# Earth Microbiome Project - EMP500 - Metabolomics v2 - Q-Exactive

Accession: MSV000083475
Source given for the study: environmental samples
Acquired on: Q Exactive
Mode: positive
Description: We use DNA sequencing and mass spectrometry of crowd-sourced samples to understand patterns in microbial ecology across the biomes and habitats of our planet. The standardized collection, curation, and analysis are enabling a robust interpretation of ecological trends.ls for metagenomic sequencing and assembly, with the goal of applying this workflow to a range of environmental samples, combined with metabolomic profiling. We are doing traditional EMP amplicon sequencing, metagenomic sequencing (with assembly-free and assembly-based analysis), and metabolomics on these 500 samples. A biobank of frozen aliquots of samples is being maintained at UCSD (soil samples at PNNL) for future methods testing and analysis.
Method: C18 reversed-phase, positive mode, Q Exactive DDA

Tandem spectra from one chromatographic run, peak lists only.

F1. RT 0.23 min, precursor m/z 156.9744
mz_array: [115.964, 136.995, 155.006, 156.974]
intensity_array: [0.39, 1.00, 0.70, 0.29]

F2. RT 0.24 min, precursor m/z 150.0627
mz_array: [68.983, 82.014, 86.993, 100.024, 105.003, 106.037, 110.008, 118.035, 123.014, 128.019, 138.000, 141.001, 146.030, 150.063]
intensity_array: [0.05, 0.07, 0.12, 0.54, 0.29, 0.15, 0.06, 0.20, 0.08, 1.00, 0.08, 0.09, 0.18, 0.29]

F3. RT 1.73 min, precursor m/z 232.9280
mz_array: [70.060, 84.960, 125.866, 221.186, 232.927]
intensity_array: [0.47, 1.00, 0.51, 0.53, 0.82]

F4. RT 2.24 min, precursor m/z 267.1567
mz_array: [59.070, 100.891, 197.012, 249.111, 267.156]
intensity_array: [0.05, 0.06, 0.14, 0.07, 1.00]

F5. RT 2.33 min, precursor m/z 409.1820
mz_array: [67.002, 84.081, 328.211, 391.192, 409.180]
intensity_array: [0.06, 0.14, 0.32, 0.20, 1.00]

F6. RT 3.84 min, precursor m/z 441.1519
mz_array: [102.117, 108.124, 223.970, 253.250]
intensity_array: [0.84, 0.90, 1.00, 0.96]

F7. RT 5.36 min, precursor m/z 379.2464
mz_array: [71.049, 81.070, 93.070, 95.085, 105.033, 107.086, 111.081, 121.101, 125.096, 127.075, 133.101, 163.075, 163.111, 379.246]
intensity_array: [0.06, 0.06, 0.09, 0.06, 0.07, 0.11, 0.06, 0.07, 0.07, 0.05, 0.09, 0.06, 0.06, 1.00]

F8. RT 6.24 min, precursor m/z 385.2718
mz_array: [81.070, 84.081, 95.086, 105.070, 107.085, 109.101, 125.096, 133.101, 159.117, 161.133, 167.071, 175.148, 345.181, 385.272]
intensity_array: [0.11, 0.12, 0.15, 0.07, 0.07, 0.12, 0.07, 0.07, 0.09, 0.07, 0.07, 0.07, 0.07, 1.00]

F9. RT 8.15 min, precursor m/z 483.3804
mz_array: [57.070, 81.070, 88.916, 89.060, 95.086, 97.101, 109.895, 163.958, 192.007, 317.341, 325.273, 402.814, 463.346]
intensity_array: [0.40, 0.34, 0.28, 1.00, 0.56, 0.40, 0.29, 0.31, 0.33, 0.36, 0.41, 0.35, 0.35]

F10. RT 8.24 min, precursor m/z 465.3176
mz_array: [57.070, 69.070, 71.086, 81.070, 89.060, 95.085, 109.101, 133.086, 274.314, 438.687, 465.318]
intensity_array: [0.09, 0.05, 0.07, 0.10, 0.14, 0.06, 0.04, 0.05, 0.04, 0.04, 1.00]

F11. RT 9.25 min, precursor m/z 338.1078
mz_array: [55.055, 57.070, 69.070, 81.070, 83.086, 85.101, 95.086, 97.101, 107.086, 111.117, 135.117, 303.305, 321.314, 338.108]
intensity_array: [0.07, 0.14, 0.15, 0.14, 0.15, 0.08, 0.14, 0.12, 0.08, 0.08, 0.07, 0.08, 0.13, 1.00]

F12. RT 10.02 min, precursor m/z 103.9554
mz_array: [58.665, 62.929, 76.922]
intensity_array: [0.05, 1.00, 0.06]
